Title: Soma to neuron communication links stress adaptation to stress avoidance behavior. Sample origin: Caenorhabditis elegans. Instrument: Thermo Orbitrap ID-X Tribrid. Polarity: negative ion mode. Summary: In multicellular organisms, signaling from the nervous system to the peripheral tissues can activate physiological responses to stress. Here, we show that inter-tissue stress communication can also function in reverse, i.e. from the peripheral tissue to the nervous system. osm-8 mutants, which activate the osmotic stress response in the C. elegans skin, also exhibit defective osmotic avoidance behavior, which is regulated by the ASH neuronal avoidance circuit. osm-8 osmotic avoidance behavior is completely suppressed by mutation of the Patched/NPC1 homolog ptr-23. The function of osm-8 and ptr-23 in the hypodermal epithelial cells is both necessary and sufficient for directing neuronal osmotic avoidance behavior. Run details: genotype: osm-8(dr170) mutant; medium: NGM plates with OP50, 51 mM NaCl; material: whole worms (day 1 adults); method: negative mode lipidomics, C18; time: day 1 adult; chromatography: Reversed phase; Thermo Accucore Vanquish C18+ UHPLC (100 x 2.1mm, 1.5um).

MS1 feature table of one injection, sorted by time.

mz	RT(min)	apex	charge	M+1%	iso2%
469.3531	3.66	1.2e5	-	-	-
730.4292	3.66	1.1e5	-	-	-
483.4052	3.66	9.8e4	-	-	-
355.3214	3.66	9.7e4	-	-	-
443.3011	3.66	6.6e4	-	-	-
456.3774	3.66	6.5e4	-	-	-
595.4577	3.66	6.1e4	-	-	-
425.2905	3.66	5.8e4	-	-	-
526.4191	3.66	5.4e4	-	-	-
944.5487	3.66	5.4e4	-	-	-
535.4365	3.66	5.0e4	-	-	-
543.3900	3.66	4.6e4	-	-	-
467.3739	3.68	2.0e5	1	41	-
425.3269	3.68	1.9e5	1	31	-
564.3439	3.68	1.8e5	-	-	-
437.3633	3.68	1.3e5	-	-	-
453.3582	3.68	1.3e5	-	-	-
511.4001	3.68	1.1e5	-	-	-
539.4315	3.68	1.1e5	-	-	-
567.4265	3.68	1.0e5	-	-	-
493.3896	3.68	9.0e4	-	-	-
439.3426	3.68	8.7e4	-	-	-
341.3057	3.68	8.4e4	-	-	-
499.3637	3.68	6.6e4	-	-	-
453.3220	3.68	6.2e4	-	-	-
413.2904	3.71	2.1e5	1	20	-
325.2747	3.71	1.6e5	-	-	-
738.4558	3.71	1.5e5	-	-	-
604.3613	3.71	1.2e5	-	-	-
513.4159	3.71	7.9e4	-	-	-
455.3011	3.71	7.0e4	-	-	-
467.3375	3.71	6.9e4	-	-	-
564.3301	3.71	6.6e4	-	-	-
606.3411	3.71	6.5e4	-	-	-
485.3478	3.71	6.4e4	-	-	-
611.4525	3.71	6.3e4	-	-	-
441.2853	3.71	5.7e4	-	-	-
597.4371	3.71	5.7e4	-	-	-
593.4785	3.71	5.0e4	-	-	-
627.4836	3.71	4.3e4	-	-	-
299.0263	3.73	2.2e5	-	-	-
795.2727	3.73	2.2e5	1	47	-
720.4450	3.73	2.0e5	-	-	-
517.3379	3.73	2.0e5	-	-	-
397.3319	3.73	1.9e5	1	34	-
367.2850	3.73	1.6e5	-	-	-
739.0188	3.73	1.6e5	-	-	-
427.3425	3.73	1.4e5	-	-	-
757.3267	3.73	1.4e5	-	-	-
357.2643	3.73	1.3e5	-	-	-
370.2959	3.73	1.1e5	-	-	-
744.4448	3.73	1.1e5	-	-	-
525.3793	3.73	9.8e4	-	-	-
583.4579	3.73	7.7e4	-	-	-
485.3844	3.73	6.8e4	-	-	-
391.2334	3.73	6.3e4	-	-	-
327.2904	3.73	6.3e4	-	-	-
597.4735	3.73	5.5e4	-	-	-
637.4680	3.73	5.4e4	-	-	-
732.4441	3.73	5.1e4	-	-	-
581.4784	3.73	4.6e4	-	-	-
681.2959	3.76	2.1e5	-	-	-
680.4143	3.76	1.7e5	-	-	-
469.3896	3.76	1.6e5	-	-	-
383.3163	3.76	1.5e5	-	-	-
425.3633	3.76	1.3e5	-	-	-
553.4472	3.76	9.9e4	-	-	-
433.1717	3.76	9.7e4	-	-	-
551.4314	3.76	9.1e4	-	-	-
423.3477	3.76	8.8e4	-	-	-
511.4367	3.76	8.2e4	-	-	-
872.5284	3.76	6.7e4	-	-	-
756.4451	3.76	5.9e4	-	-	-
623.4889	3.76	5.8e4	-	-	-
625.4682	3.76	5.8e4	-	-	-
527.4315	3.76	5.8e4	-	-	-
455.2283	3.76	5.7e4	-	-	-
449.3632	3.76	5.3e4	-	-	-
639.4838	3.76	5.2e4	-	-	-
585.4370	3.76	5.2e4	-	-	-
290.1326	3.76	4.9e4	-	-	-
477.3064	3.76	4.2e4	-	-	-
295.1186	3.76	4.0e4	-	-	-
423.2726	3.78	1.5e5	-	-	-
676.3809	3.78	1.2e5	-	-	-
359.2201	3.78	1.1e5	-	-	-
509.3846	3.78	1.0e5	-	-	-
427.2335	3.78	6.7e4	-	-	-
337.2747	3.78	6.0e4	-	-	-
438.3667	3.78	5.8e4	-	-	-
551.2706	3.78	4.0e4	-	-	-
455.3739	3.81	1.9e5	-	-	-
437.2575	3.81	1.8e5	-	-	-
590.3461	3.81	1.2e5	-	-	-
481.4259	3.81	1.2e5	-	-	-
481.3895	3.81	1.1e5	-	-	-
443.1040	3.81	9.4e4	-	-	-
523.4000	3.81	7.3e4	-	-	-
710.4246	3.81	6.5e4	-	-	-
545.2965	3.81	4.9e4	-	-	-
760.4398	3.81	4.4e4	-	-	-
414.3584	3.84	1.2e5	-	-	-
565.4472	3.84	6.7e4	-	-	-
465.3946	3.84	6.6e4	-	-	-
264.1604	3.84	5.6e4	-	-	-
498.3878	3.84	4.5e4	-	-	-
330.1639	3.84	4.5e4	-	-	-
427.3061	3.86	1.9e5	1	24	-
788.4712	3.86	9.6e4	-	-	-
592.3621	3.86	8.6e4	-	-	-
746.4606	3.86	8.3e4	-	-	-
567.4629	3.86	7.9e4	-	-	-
555.4266	3.86	7.8e4	-	-	-
441.2128	3.86	5.2e4	-	-	-
575.3461	3.89	2.3e5	-	-	-
309.2045	3.89	1.2e5	-	-	-
928.5543	3.89	7.1e4	-	-	-
478.2936	3.91	1.5e5	-	-	-
495.4052	3.91	9.8e4	-	-	-
527.3587	3.91	8.5e4	-	-	-
914.5396	3.91	6.3e4	-	-	-
396.3562	3.91	4.1e4	-	-	-
439.3062	3.94	1.8e5	1	26	-
382.3404	3.94	1.8e5	-	-	-
451.3789	3.94	1.4e5	-	-	-
439.1827	3.94	9.3e4	-	-	-
842.4815	3.94	7.1e4	-	-	-
616.3618	3.94	5.8e4	-	-	-
359.2437	3.94	4.4e4	-	-	-
587.1477	3.94	4.1e4	-	-	-
371.1343	3.94	3.7e4	-	-	-
385.2357	3.96	1.9e5	-	-	-
674.4033	3.96	8.0e4	-	-	-
390.3123	3.96	7.4e4	-	-	-
634.3723	3.96	7.4e4	-	-	-
469.3168	3.96	6.7e4	-	-	-
549.2554	3.96	4.9e4	-	-	-
858.4764	3.96	4.5e4	-	-	-
485.2755	3.96	4.1e4	-	-	-
507.4052	3.96	4.0e4	-	-	-
830.4810	3.96	4.0e4	-	-	-
582.3775	3.99	2.2e5	-	-	-
313.0784	3.99	1.4e5	-	-	-
609.4733	3.99	7.0e4	-	-	-
814.4866	3.99	4.5e4	-	-	-
425.2906	3.99	3.7e4	-	-	-
506.3249	4.01	2.2e5	-	-	-
463.3275	4.01	1.9e5	-	-	-
522.3200	4.01	1.4e5	-	-	-
718.4297	4.01	1.3e5	-	-	-
568.3524	4.01	8.5e4	-	-	-
510.4243	4.01	6.5e4	-	-	-
826.4868	4.01	6.0e4	-	-	-
630.3777	4.01	5.3e4	-	-	-
452.3824	4.01	5.2e4	-	-	-
255.2414	4.01	4.8e4	-	-	-
310.2024	4.01	4.7e4	-	-	-
545.2601	4.01	4.3e4	-	-	-
772.4761	4.01	4.3e4	-	-	-
561.0955	4.04	9.7e4	-	-	-
680.4138	4.04	8.0e4	-	-	-
564.3305	4.04	5.6e4	-	-	-
770.4610	4.04	5.5e4	-	-	-
505.2288	4.04	5.3e4	-	-	-
666.3986	4.06	1.9e5	-	-	-
395.3527	4.06	1.4e5	-	-	-
495.1725	4.06	8.9e4	-	-	-
912.5593	4.06	6.2e4	-	-	-
501.2338	4.06	6.2e4	-	-	-
531.1215	4.06	4.5e4	-	-	-
385.1501	4.06	4.3e4	-	-	-
625.5047	4.06	4.2e4	-	-	-
376.1691	4.06	4.1e4	-	-	-
551.4678	4.06	3.9e4	-	-	-
291.2329	4.09	2.3e5	-	-	-
429.3218	4.09	1.3e5	-	-	-
402.3221	4.09	1.3e5	-	-	-
359.1533	4.09	1.3e5	-	-	-
433.3167	4.09	8.7e4	-	-	-
910.5439	4.09	8.4e4	1	62	-
457.3168	4.09	5.0e4	-	-	-
559.2758	4.09	4.7e4	-	-	-
455.2283	4.09	4.6e4	-	-	-
426.3666	4.09	4.1e4	-	-	-
473.2026	4.09	3.9e4	-	-	-
457.2956	4.11	1.1e5	-	-	-
541.3744	4.11	7.5e4	-	-	-
295.1186	4.11	4.3e4	-	-	-
930.5694	4.11	4.3e4	-	-	-
431.2647	4.11	4.2e4	-	-	-
435.1869	4.11	3.7e4	-	-	-
562.3124	4.14	1.6e5	-	-	-
734.4608	4.14	1.1e5	1	34	-
569.3693	4.14	8.6e4	-	-	-
758.4607	4.14	7.1e4	-	-	-
559.3500	4.14	6.5e4	-	-	-
354.3092	4.14	4.3e4	-	-	-
506.3248	4.17	1.6e5	-	-	-
501.1287	4.17	1.5e5	-	-	-
509.4208	4.17	1.4e5	-	-	-
